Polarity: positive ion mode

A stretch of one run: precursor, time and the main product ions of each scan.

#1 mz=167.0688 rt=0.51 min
VERY STRONG	120.081
MEDIUM	84.959; 107.088; 121.084
WEAK	107.012; 107.048; 125.981; 145.036; 146.042; 149.027; 149.056; 150.054; 155.013; 155.051

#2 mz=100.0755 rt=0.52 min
VERY STRONG	100.075
MEDIUM	98.985
WEAK	100.053

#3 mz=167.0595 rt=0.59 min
VERY STRONG	120.082
STRONG	84.959; 105.046; 123.043; 148.087; 149.061
MEDIUM	93.072; 98.974; 107.049; 109.060; 125.026; 125.985; 127.034; 137.036; 139.003; 151.026

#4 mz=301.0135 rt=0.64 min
VERY STRONG	221.059
STRONG	186.091
MEDIUM	110.068; 128.086; 185.084; 203.042; 204.031; 222.060; 223.056; 276.130; 299.105; 299.182; 301.011
WEAK	123.042; 131.086; 158.090; 177.055; 187.032; 195.060; 206.044; 209.045; 217.090; 235.129; 237.119; 283.114; 285.077; 291.031; 299.077

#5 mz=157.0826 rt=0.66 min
VERY STRONG	157.083
MEDIUM	81.069; 93.071; 95.089; 97.017; 97.990; 99.039; 111.079; 125.024; 127.007; 136.933; 137.026; 138.042; 138.093; 139.039; 139.073; 140.033; 141.054; 141.090; 142.019

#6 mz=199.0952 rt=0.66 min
VERY STRONG	199.095
MEDIUM	95.052; 97.063; 99.042; 100.049; 113.058; 121.032; 123.007; 123.037; 132.050; 134.110; 136.082; 137.058; 139.041; 139.076; 140.104; 151.001; 153.087; 153.957; 158.994; 163.037; 175.038; 177.054; 180.022; 181.049; 181.076; 181.099; 197.012

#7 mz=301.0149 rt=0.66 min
VERY STRONG	221.059
STRONG	186.089
MEDIUM	157.084; 159.080; 185.077; 204.030; 222.032; 222.062; 223.056; 237.105; 301.017
WEAK	95.061; 125.032; 130.065; 141.057; 146.071; 165.052; 167.047; 179.086; 195.037; 196.059; 198.077; 219.042; 231.076; 234.035; 255.094; 283.081; 283.120

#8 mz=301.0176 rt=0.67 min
VERY STRONG	221.058
STRONG	185.079; 186.089; 222.060; 223.056
MEDIUM	85.027; 168.055; 187.088; 204.031; 214.066; 221.031; 221.097; 242.005; 245.082; 248.029; 282.147; 284.105; 299.085; 299.111; 301.018
WEAK	124.034; 151.100; 156.005; 157.090; 159.080; 200.126; 281.058; 299.156

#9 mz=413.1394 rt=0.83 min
VERY STRONG	413.145
MEDIUM	111.021; 157.082; 180.906; 183.101; 184.099; 199.029; 213.111; 223.096; 225.107; 227.120; 247.934; 250.084; 251.052; 251.126; 253.954; 255.126; 259.076; 266.062; 267.090; 280.051; 288.044; 295.019; 309.110; 315.051; 340.073; 377.223; 393.118

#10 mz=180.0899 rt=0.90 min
VERY STRONG	171.086; 180.090
MEDIUM	91.003; 93.071; 100.038; 111.042; 112.052; 114.045; 118.047; 119.015; 123.079; 124.028; 135.052; 135.081; 136.058; 138.020; 143.105; 148.055; 150.093; 151.040; 152.023; 159.067; 163.072; 164.939; 164.984; 168.090; 169.071; 170.070

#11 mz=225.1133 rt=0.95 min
VERY STRONG	114.088; 133.103; 136.073; 139.042; 143.113; 149.097; 153.085; 155.002; 157.998; 169.072; 171.086; 203.060
STRONG	120.043; 149.046; 161.048; 177.956; 186.089; 187.091; 195.122; 208.062; 217.032; 217.070

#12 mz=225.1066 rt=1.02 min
VERY STRONG	225.110
MEDIUM	79.053; 129.064; 133.110; 136.921; 139.075; 141.089; 143.950; 147.113; 151.071; 162.023; 166.962; 173.028; 174.956; 191.035; 202.045; 203.057; 207.146; 208.059; 213.097; 221.040
WEAK	150.061

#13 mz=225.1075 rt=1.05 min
VERY STRONG	225.109
MEDIUM	87.044; 95.079; 136.031; 148.055; 158.037; 183.016; 207.069; 207.141; 209.083; 209.143; 216.050
WEAK	101.059; 115.074; 138.090; 141.078; 167.032; 183.058; 190.959; 192.068; 200.983; 207.101; 210.021; 212.158; 212.814; 213.042; 215.057

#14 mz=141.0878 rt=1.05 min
VERY STRONG	97.065; 141.090
MEDIUM	85.061; 89.938; 94.033; 95.092; 97.024; 98.985; 113.095; 117.039; 118.044; 123.079; 124.045; 125.097; 126.043; 127.049; 139.052
WEAK	125.023

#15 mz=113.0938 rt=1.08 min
VERY STRONG	90.950; 96.080; 113.095
STRONG	100.956

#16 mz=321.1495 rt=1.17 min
VERY STRONG	321.150
STRONG	303.143
MEDIUM	87.048; 115.067; 127.018; 135.080; 149.011; 158.059; 167.068; 171.002; 174.000; 178.091; 186.072; 189.044; 202.045; 245.055; 245.076; 247.110; 260.121; 275.090; 280.175; 301.108; 304.147; 305.178; 319.113

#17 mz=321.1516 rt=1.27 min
VERY STRONG	321.150
STRONG	303.141; 319.133
MEDIUM	99.078; 136.890; 145.088; 163.005; 175.108; 177.057; 177.119; 183.192; 191.066; 215.033; 223.030; 225.078; 239.139; 259.070; 259.111; 271.084; 275.076; 276.084; 281.245; 293.013; 296.071; 303.187; 304.136; 306.132; 319.185

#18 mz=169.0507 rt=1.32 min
VERY STRONG	169.049
STRONG	126.030; 141.054
MEDIUM	81.034; 99.079; 109.027; 109.062; 113.962; 122.028; 123.082; 132.044; 133.017; 137.051; 140.042; 140.070; 140.964; 142.058; 146.043; 149.035; 150.094; 151.078; 160.057; 167.027
WEAK	151.116; 167.057

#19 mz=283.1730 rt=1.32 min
VERY STRONG	89.059
STRONG	133.064; 145.051; 190.086; 195.005; 205.055; 206.061; 242.167; 265.141
MEDIUM	125.058; 137.058; 139.041; 155.101; 197.077; 224.967; 238.081; 239.056; 247.080; 253.011; 264.111; 277.067

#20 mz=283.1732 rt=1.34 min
VERY STRONG	133.089
STRONG	89.060; 123.101; 136.038; 144.045; 160.916; 167.030; 177.103; 180.056; 181.085; 186.087; 190.031; 191.025; 204.097; 215.065; 215.088; 217.048; 219.099; 221.039; 223.100; 229.054; 238.043; 249.140; 261.061; 264.052; 265.134; 272.046; 275.070

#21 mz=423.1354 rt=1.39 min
VERY STRONG	223.093
STRONG	139.037; 225.108; 291.082
MEDIUM	85.029; 123.043; 207.065; 209.080; 218.053; 221.073; 224.098; 265.121
WEAK	104.108; 146.057; 171.101; 181.054; 189.037; 213.019; 222.142; 223.032; 225.065; 233.045; 245.106; 257.128; 262.058; 267.113; 285.074; 421.159

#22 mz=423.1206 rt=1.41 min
VERY STRONG	223.093; 291.087
STRONG	139.039; 225.108
MEDIUM	123.043; 165.056; 224.094; 292.093
WEAK	140.051; 151.074; 156.065; 161.060; 181.082; 182.125; 191.024; 207.100; 209.034; 221.079; 228.074; 265.141; 267.108; 287.104; 289.142; 296.938; 323.094; 351.965; 357.045; 405.138

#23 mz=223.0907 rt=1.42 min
VERY STRONG	223.093
WEAK	99.041; 130.097; 137.096; 145.100; 167.106; 181.019; 207.064; 213.076; 220.056

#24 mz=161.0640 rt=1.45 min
VERY STRONG	161.065
STRONG	138.043
MEDIUM	81.070; 104.011; 104.032; 126.047; 129.038; 134.038; 135.950; 139.056; 141.961; 147.048; 150.067; 151.047
WEAK	132.945; 142.995; 151.027

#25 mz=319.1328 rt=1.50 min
VERY STRONG	319.135
MEDIUM	129.009; 130.011; 139.041; 158.987; 159.032; 170.998; 179.033; 183.096; 191.067; 196.068; 207.077; 229.093; 261.132; 283.116; 303.138; 317.113; 317.202
WEAK	117.076; 159.078; 242.101; 246.030; 253.068; 255.152; 259.114; 278.133; 286.153; 301.861

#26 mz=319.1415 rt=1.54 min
VERY STRONG	319.137
MEDIUM	210.037; 235.085; 261.130; 303.144; 317.123; 317.177
WEAK	107.082; 135.922; 139.038; 144.057; 159.147; 161.063; 168.093; 176.090; 177.007; 182.996; 183.087; 185.085; 193.062; 199.067; 225.125; 225.177; 227.073; 265.111; 282.160; 301.021; 301.128

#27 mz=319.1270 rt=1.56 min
VERY STRONG	303.145
STRONG	317.124
MEDIUM	114.955; 131.071; 133.084; 136.037; 141.063; 151.076; 165.041; 175.096; 177.009; 185.120; 189.043; 206.041; 223.140; 224.152; 240.965; 255.098; 261.131; 265.140; 277.024; 283.160; 290.165; 317.209

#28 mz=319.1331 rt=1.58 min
VERY STRONG	319.134
STRONG	303.142
MEDIUM	88.056; 98.056; 141.019; 148.111; 157.083; 171.032; 195.051; 196.060; 199.062; 199.099; 206.996; 216.118; 225.046; 227.064; 228.979; 233.030; 239.084; 240.048; 262.132; 263.024; 275.083; 291.086; 301.076; 302.241; 307.090; 317.120

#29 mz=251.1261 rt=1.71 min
VERY STRONG	251.123
MEDIUM	89.059; 127.035; 131.008; 177.095; 185.082; 239.101
WEAK	111.044; 149.057; 153.052; 155.106; 158.091; 178.054; 183.014; 194.033; 195.066; 209.044; 215.057; 215.091; 220.087; 223.087; 233.204; 235.124

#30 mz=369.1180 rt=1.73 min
VERY STRONG	369.114
STRONG	321.122
MEDIUM	115.957; 124.987; 191.021; 207.056; 212.996; 219.077; 221.068; 233.069; 251.084; 256.023; 322.129; 325.202; 367.102; 367.171; 367.211
WEAK	125.984; 163.033; 167.070; 201.056; 211.929; 215.057; 253.139; 257.110; 301.123; 348.045; 353.100

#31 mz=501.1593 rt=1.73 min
VERY STRONG	501.154
MEDIUM	129.074; 185.065; 189.068; 210.062; 225.038; 225.076; 233.077; 239.062; 243.058; 253.091; 255.052; 257.130; 265.290; 283.151; 289.033; 292.096; 293.069; 303.116; 317.083; 325.068; 352.185; 378.054; 391.083; 448.233; 471.111; 483.272; 499.181

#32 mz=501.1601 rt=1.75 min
VERY STRONG	501.155
MEDIUM	136.919; 139.041; 166.995; 189.099; 220.026; 221.009; 241.114; 251.138; 253.073; 259.073; 271.117; 277.108; 286.174; 331.051; 339.039; 339.146; 341.026; 343.118; 347.136; 363.082; 365.113; 369.112; 369.179; 411.987; 492.901; 498.169; 499.183

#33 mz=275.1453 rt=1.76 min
VERY STRONG	275.146
MEDIUM	81.035; 96.052; 139.007; 140.109; 141.068; 141.094; 146.060; 161.065; 163.099; 176.063; 187.038; 191.115; 203.106; 223.110; 223.141; 229.965; 233.046; 239.176; 249.063; 259.048; 273.123

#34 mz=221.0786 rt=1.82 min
VERY STRONG	221.080
MEDIUM	109.064; 124.992; 127.110; 130.961; 137.026; 144.969; 146.043; 154.060; 162.105; 164.912; 165.089; 174.992; 175.040; 178.921; 185.061; 185.118; 186.089; 187.079; 192.055; 197.006; 197.056; 205.088; 205.113; 211.057

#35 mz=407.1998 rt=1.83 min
VERY STRONG	347.170
STRONG	209.080
MEDIUM	137.060; 186.041; 213.081; 260.120; 311.047; 348.172; 405.177; 407.197
WEAK	107.048; 124.038; 177.010; 179.051; 184.075; 185.078; 217.038; 222.083; 223.092; 244.060; 280.041; 291.084; 293.099; 315.134; 341.124; 348.141; 365.136; 387.089

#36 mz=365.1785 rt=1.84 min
VERY STRONG	365.179
STRONG	185.080; 347.166
MEDIUM	95.053; 127.041; 153.055; 167.072; 167.132; 178.057; 181.081; 197.114; 198.135; 203.139; 205.082; 209.081; 212.057; 217.077; 217.126; 219.018; 223.097; 245.099; 291.127; 317.104; 319.280; 324.198; 329.988; 363.126; 363.152

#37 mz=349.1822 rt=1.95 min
VERY STRONG	185.081; 349.183
MEDIUM	153.053; 154.060; 186.081
WEAK	125.061; 127.040; 139.036; 155.028; 167.068; 170.060; 187.083; 268.076; 347.175

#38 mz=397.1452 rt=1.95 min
VERY STRONG	397.147
MEDIUM	167.070; 185.044; 209.080; 234.078; 235.094; 252.029; 321.085; 331.109; 345.138
WEAK	155.049; 169.095; 181.061; 203.106; 221.070; 235.010; 268.071; 277.082; 301.106; 325.044; 337.174; 339.159; 351.100; 363.111; 377.148; 378.184; 385.074; 395.189

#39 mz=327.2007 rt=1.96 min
VERY STRONG	89.059; 133.085; 327.198
STRONG	177.113
MEDIUM	99.047; 107.052; 134.089; 144.062; 154.936; 174.053; 181.051; 185.012; 187.044; 188.078; 197.084; 201.158; 213.158; 221.142; 223.054; 233.095; 239.117; 261.023; 265.143; 268.064; 283.175; 291.165; 309.136; 325.168

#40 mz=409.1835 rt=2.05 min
VERY STRONG	409.182
MEDIUM	365.155; 407.192
WEAK	145.022; 149.098; 164.115; 177.057; 189.049; 207.053; 207.102; 209.082; 213.057; 225.115; 226.142; 233.089; 237.108; 251.077; 256.996; 277.097; 279.134; 321.126; 347.168; 363.132; 368.172; 368.221; 377.178; 389.165; 391.194

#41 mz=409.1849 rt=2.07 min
VERY STRONG	409.183
MEDIUM	365.149; 368.229
WEAK	89.057; 145.016; 145.049; 165.102; 177.119; 184.074; 189.049; 194.080; 207.053; 209.070; 217.078; 220.031; 225.109; 263.137; 272.038; 277.099; 278.161; 342.100; 345.093; 347.165; 366.146; 377.132; 391.195; 406.681; 407.196

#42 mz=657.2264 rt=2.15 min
VERY STRONG	271.031
STRONG	156.010
MEDIUM	191.028; 272.032; 273.032; 279.144; 318.083; 389.108
WEAK	101.063; 108.061; 109.061; 141.093; 147.083; 205.025; 255.060; 259.202; 266.052; 284.169; 293.153; 359.186; 369.199; 381.193; 387.165; 409.189; 448.110; 460.245; 536.810; 637.916

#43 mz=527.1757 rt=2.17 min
VERY STRONG	527.177
STRONG	271.027; 283.150; 465.224
MEDIUM	91.059; 156.010; 189.056; 195.105; 221.080; 253.118; 256.125; 269.111; 269.130; 305.105; 325.130; 329.089; 363.136; 410.079; 433.150; 450.034; 454.668; 466.233; 467.284; 507.189; 508.224; 525.182; 525.216; 525.261

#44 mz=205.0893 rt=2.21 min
VERY STRONG	205.090
MEDIUM	152.067; 161.065; 183.076
WEAK	90.064; 91.056; 95.085; 123.037; 130.077; 133.059; 133.102; 142.132; 146.980; 148.059; 149.094; 150.034; 153.027; 154.062; 158.057; 159.042; 161.984; 163.009; 163.028; 171.988; 181.049; 189.044; 193.093; 196.083

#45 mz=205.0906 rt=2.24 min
VERY STRONG	205.090
MEDIUM	161.063; 183.078
WEAK	91.019; 115.035; 118.999; 119.051; 126.046; 139.053; 145.017; 148.054; 149.035; 149.095; 153.095; 161.128; 163.029; 171.034; 176.035; 181.028; 184.070; 187.113; 189.039; 191.069

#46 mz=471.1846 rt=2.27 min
VERY STRONG	471.185
MEDIUM	234.085; 468.251
WEAK	85.035; 113.022; 163.132; 180.078; 181.080; 185.043; 209.081; 219.065; 229.118; 235.093; 241.067; 243.091; 247.032; 259.075; 281.131; 283.158; 302.038; 342.109; 360.121; 382.073; 423.158; 468.299; 469.167; 469.203; 469.251

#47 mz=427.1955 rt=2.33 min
VERY STRONG	265.144
STRONG	184.075
MEDIUM	111.042; 133.087; 173.135; 193.081; 194.091; 247.130; 266.139; 267.155; 425.139; 425.234
WEAK	79.056; 139.111; 143.083; 149.097; 155.107; 181.049; 183.084; 185.089; 187.109; 239.149; 245.147; 251.125; 342.037; 382.244; 396.130; 427.195

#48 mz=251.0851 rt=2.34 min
VERY STRONG	251.085
STRONG	107.050; 137.024
MEDIUM	97.030; 112.038; 113.060; 119.074; 123.001; 137.059; 155.005; 158.997; 161.095; 173.058; 175.047; 177.015; 180.069; 181.048; 185.041; 193.064; 194.040; 201.039; 202.065; 220.064; 227.073; 232.074; 233.078; 239.096; 249.115

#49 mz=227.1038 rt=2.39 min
VERY STRONG	227.103
MEDIUM	151.110; 161.065; 183.074; 205.092; 207.052; 209.153
WEAK	99.039; 109.064; 117.037; 123.080; 123.118; 127.079; 137.091; 145.019; 147.080; 162.069; 169.086; 169.123; 181.041; 183.105; 183.128; 191.140; 196.085; 197.054; 209.056; 215.012; 220.011

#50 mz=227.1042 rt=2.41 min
VERY STRONG	227.104
MEDIUM	161.064; 183.077; 191.147; 205.091; 209.147
WEAK	93.072; 94.018; 111.079; 119.000; 127.076; 131.010; 133.105; 139.045; 145.017; 153.093; 154.043; 162.054; 163.029; 163.070; 165.090; 167.099; 174.070; 177.006; 181.038; 189.046; 201.997; 210.153

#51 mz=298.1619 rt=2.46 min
VERY STRONG	298.160
STRONG	133.064; 279.135
MEDIUM	87.041; 103.055; 105.067; 107.046; 111.035; 120.088; 131.048; 132.057; 146.060; 147.082; 149.063; 151.148; 159.085; 179.100; 184.005; 191.077; 199.080; 209.961; 211.075; 237.094; 258.085; 261.131; 272.088; 280.142; 281.116
